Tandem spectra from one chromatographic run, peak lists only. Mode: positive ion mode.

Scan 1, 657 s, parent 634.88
strong (>30%): 158.96 226.95 362.93 430.91
medium (5-30%): 158.99 160.08 176.36 269.95 431.93 498.91 566.89 569.38 570.39 631.44

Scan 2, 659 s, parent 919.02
strong (>30%): 438.50 439.51 441.29
medium (5-30%): 200.96 226.95 308.97 379.92 440.51 442.30 456.83 502.48 507.79 789.99 855.09

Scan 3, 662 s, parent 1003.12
strong (>30%): 522.60 523.60
medium (5-30%): 226.95 252.88 291.30 304.26 376.39 388.85 488.90 524.60 770.89 796.80 862.55 955.72

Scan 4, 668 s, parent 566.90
strong (>30%): 226.95 294.94 362.93 430.91
medium (5-30%): 56.84 158.96 159.96 162.95 431.91 467.80 498.90 564.42 566.59 566.62

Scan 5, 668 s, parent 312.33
strong (>30%): 312.33
medium (5-30%): 112.11 184.89 269.18 294.31 310.15 310.31

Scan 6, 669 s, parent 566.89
strong (>30%): 158.96 226.95 294.94 362.92 430.91
medium (5-30%): 227.95 265.97 295.94 431.92 432.92 563.36 564.61 566.59 566.88

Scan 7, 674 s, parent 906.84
strong (>30%): 226.95
medium (5-30%): 158.97 227.96 294.93 306.90 362.93 431.92 566.89 634.87 701.56 702.87 770.84 808.28 903.57

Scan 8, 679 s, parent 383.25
strong (>30%): 342.22 344.22
medium (5-30%): 259.15 261.15 273.16 315.21 317.21 343.22 345.22 383.27
weak (<5%): 177.05 233.11 277.17 381.30

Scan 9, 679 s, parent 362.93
strong (>30%): 158.96 226.95
medium (5-30%): 227.95 361.15 363.25
weak (<5%): 176.97 184.39 207.10 221.11 303.13 322.14 362.70 362.84 363.21

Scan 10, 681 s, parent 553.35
strong (>30%): 497.28 498.28
medium (5-30%): 441.21 442.21
weak (<5%): 157.49 158.97 216.93 270.27 415.32 439.75 499.29 500.29 538.31 553.34

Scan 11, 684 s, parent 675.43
strong (>30%): 675.42
medium (5-30%): 146.11 158.96 184.88 201.95 211.14 379.91 397.03 403.07 420.86 441.29 462.40 563.37 651.45

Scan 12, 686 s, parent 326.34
strong (>30%): 326.34
medium (5-30%): 112.11 145.31 158.96 205.30 210.91 230.87 256.26 270.28 284.16 324.25 324.32

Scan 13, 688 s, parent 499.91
strong (>30%): 158.96 226.95
medium (5-30%): 48.04 202.02 226.86 227.95 228.96 294.93 362.93 388.85 496.57 497.31 497.58 497.83

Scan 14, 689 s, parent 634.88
strong (>30%): 158.96 226.95 362.92 430.91
medium (5-30%): 227.95 253.95 294.95 363.96 431.92 482.53 498.90 499.91 569.45 634.87

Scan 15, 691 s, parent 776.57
strong (>30%): 776.56
medium (5-30%): 118.12 158.96 226.95 242.93 299.19 430.74 430.91 472.90 480.33 498.91 703.27 774.57 774.89

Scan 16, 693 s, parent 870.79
strong (>30%): 226.95
medium (5-30%): 205.99 319.22 362.93 430.91 498.90 530.84 566.89 596.25 596.29 634.87 702.86 784.06 867.56

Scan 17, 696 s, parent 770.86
strong (>30%): 226.95 430.91 498.90
medium (5-30%): 158.96 198.96 211.20 227.95 294.94 362.92 524.85 566.89 634.88 702.87 770.85

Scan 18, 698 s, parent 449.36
strong (>30%): 226.95 449.35
medium (5-30%): 94.09 178.99 190.98 201.92 242.92 243.94 249.14 261.03 265.65 352.79 446.28 447.40

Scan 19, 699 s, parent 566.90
strong (>30%): 226.95 362.93 430.91
medium (5-30%): 158.96 227.95 249.73 294.94 363.93 364.93 431.92 498.91 564.61 566.62
weak (<5%): 564.33

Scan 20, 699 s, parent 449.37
strong (>30%): 158.97 226.95 227.26 228.27 235.13 242.28 242.94 244.93 279.19 352.81 449.21 449.36

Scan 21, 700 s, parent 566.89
strong (>30%): 226.95 362.93 430.91
medium (5-30%): 158.96 228.96 229.95 294.94 363.93 431.92 497.27 498.28 498.89 566.62 566.89

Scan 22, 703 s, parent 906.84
strong (>30%): 226.95 362.93 566.89 634.87 770.85
medium (5-30%): 158.96 294.93 430.92 494.56 498.90 606.28 702.86 706.84 903.56

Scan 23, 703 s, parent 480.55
strong (>30%): 480.55
medium (5-30%): 128.96 158.97 279.23 410.97 414.28
weak (<5%): 211.20 213.24 216.93 228.27 266.11 312.91 343.13 464.52

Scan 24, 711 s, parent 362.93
strong (>30%): 158.96 226.95
medium (5-30%): 361.14 363.25
weak (<5%): 82.74 104.09 133.08 219.86 228.95 250.23 301.11 361.21 361.33 363.21

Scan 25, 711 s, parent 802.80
strong (>30%): 226.95 362.93 430.91
medium (5-30%): 105.47 158.96 228.95 236.13 294.94 327.23 363.93 498.90 499.90 522.60 802.56

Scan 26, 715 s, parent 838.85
strong (>30%): 226.95 430.91 566.89 702.86
medium (5-30%): 158.96 362.92 498.90 567.89 634.88 703.87 704.88 770.85 771.85 838.73

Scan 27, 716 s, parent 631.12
strong (>30%): 226.95 362.93 430.91 631.12
medium (5-30%): 90.98 158.96 252.90 294.94 327.17 357.15 498.90 566.90 628.41 631.44

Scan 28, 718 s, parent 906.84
strong (>30%): 226.95
medium (5-30%): 158.96 362.92 363.94 498.91 515.24 566.88 575.25 634.88 662.31 702.86 770.83 903.56 904.57

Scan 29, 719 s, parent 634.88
strong (>30%): 158.96 226.95 362.92 430.91 498.89
medium (5-30%): 227.95 294.93 363.92 364.93 631.11 632.11 632.18 633.11 635.11

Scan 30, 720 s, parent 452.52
strong (>30%): 452.52
medium (5-30%): 126.10 158.96 223.22 254.77 320.33
weak (<5%): 229.96 276.93 299.12 362.92 385.19 387.00 414.27 450.37

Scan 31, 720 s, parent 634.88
strong (>30%): 158.96 226.95 362.93 430.91
medium (5-30%): 90.98 294.94 363.93 433.93 498.90 631.45 632.11 633.10 633.14 634.88

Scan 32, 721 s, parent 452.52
strong (>30%): 452.52
weak (<5%): 108.04 145.07 158.96 226.95 229.27 236.24 257.30 294.94 312.02 420.22 450.47 452.29 452.75

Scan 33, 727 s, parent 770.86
strong (>30%): 226.95 430.91 498.90 566.89
medium (5-30%): 158.96 294.93 362.92 431.91 494.56 499.90 567.90 634.87 702.86 770.84

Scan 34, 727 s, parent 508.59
strong (>30%): 508.58
medium (5-30%): 184.89 216.93 226.95 254.90 257.26 259.91 271.51 284.30 310.31 362.93 371.17 481.82 502.32

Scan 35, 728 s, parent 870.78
strong (>30%): 158.96 226.95
medium (5-30%): 90.98 362.93 363.93 430.91 498.90 498.94 533.26 566.88 593.27 594.29 702.87 868.59

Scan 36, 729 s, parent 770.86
strong (>30%): 158.96 226.95 362.92 430.91 498.90
medium (5-30%): 227.96 363.92 499.91 566.89 567.89 634.88 635.90 702.86 703.45

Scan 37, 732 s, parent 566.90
strong (>30%): 158.96 226.95 294.94 362.92 430.91
medium (5-30%): 282.31 284.33 432.94 464.51 498.90 502.28 520.32 566.58 566.62

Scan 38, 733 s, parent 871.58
strong (>30%): 226.95 362.92 430.91 566.89 871.57
medium (5-30%): 158.96 431.92 498.90 533.25 593.28 634.87 702.88 770.86 838.84

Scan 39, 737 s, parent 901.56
strong (>30%): 226.95
medium (5-30%): 294.93 362.93 430.91 466.53 479.73 498.91 566.89 575.28 634.87 702.85 883.54 898.83 901.56

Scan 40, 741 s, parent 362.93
strong (>30%): 158.96 226.95
medium (5-30%): 90.98 228.96 363.20
weak (<5%): 76.43 150.80 160.96 226.89 227.95 292.98 356.13 361.25 363.24

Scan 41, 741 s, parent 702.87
strong (>30%): 158.96 226.95 430.91 566.89
medium (5-30%): 226.99 294.94 302.22 362.92 466.53 498.90 654.93 682.53 683.53 684.54

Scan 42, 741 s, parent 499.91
strong (>30%): 226.95
medium (5-30%): 158.96 190.12 227.95 228.96 294.94 362.92 363.93 364.67 429.32 430.92 461.46 496.57 497.57

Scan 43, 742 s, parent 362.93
strong (>30%): 158.96 226.95
medium (5-30%): 227.95 228.96 360.31 360.36
weak (<5%): 182.90 225.92 226.92 339.95 360.26 361.19 363.16 363.24

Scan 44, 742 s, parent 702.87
strong (>30%): 226.95 430.91
medium (5-30%): 90.97 158.97 184.08 227.96 362.92 432.91 466.53 498.90 566.89 567.88 683.54 702.86

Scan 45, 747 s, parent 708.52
strong (>30%): 495.27 663.45 664.46 708.51
medium (5-30%): 226.95 439.20 496.27 551.33 552.33 607.39 608.39 665.47 705.14
weak (<5%): 440.21

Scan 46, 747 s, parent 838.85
strong (>30%): 226.95 566.89 702.86
medium (5-30%): 158.97 173.08 175.12 294.94 362.92 430.91 498.90 634.87 701.40 703.88 770.84

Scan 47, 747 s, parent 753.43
strong (>30%): 685.43 686.44
medium (5-30%): 226.95 430.91 687.45 711.38 753.42
weak (<5%): 95.06 146.12 423.75 695.38 709.37 726.45 738.51

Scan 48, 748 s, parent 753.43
strong (>30%): 685.44 686.44
medium (5-30%): 94.06 226.95 430.92 687.44 688.44 753.42
weak (<5%): 362.93 423.76 621.45 709.37 710.38 711.37

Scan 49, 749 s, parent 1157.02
strong (>30%): 494.56 495.57
medium (5-30%): 226.95 362.92 492.55 496.57 498.91 1157.01
weak (<5%): 158.96 494.66 496.91 685.44 703.87 823.85

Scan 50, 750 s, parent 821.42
strong (>30%): 685.43 686.44
medium (5-30%): 157.10 160.21 161.11 162.11 162.13 164.12 226.95 268.03 420.89 614.84 687.44 727.47

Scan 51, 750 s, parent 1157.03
strong (>30%): 494.56 495.57
medium (5-30%): 158.96 226.95 362.92 430.90 492.55 496.57 498.90 1157.01
weak (<5%): 200.95 685.43 687.43 838.91

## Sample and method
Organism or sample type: Cyanobacteria
Acquired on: maXis
Preparation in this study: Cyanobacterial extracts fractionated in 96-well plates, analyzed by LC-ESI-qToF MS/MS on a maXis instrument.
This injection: method: LC-ESI-qToF MS/MS, maXis
Data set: Cyanobacteria
MassIVE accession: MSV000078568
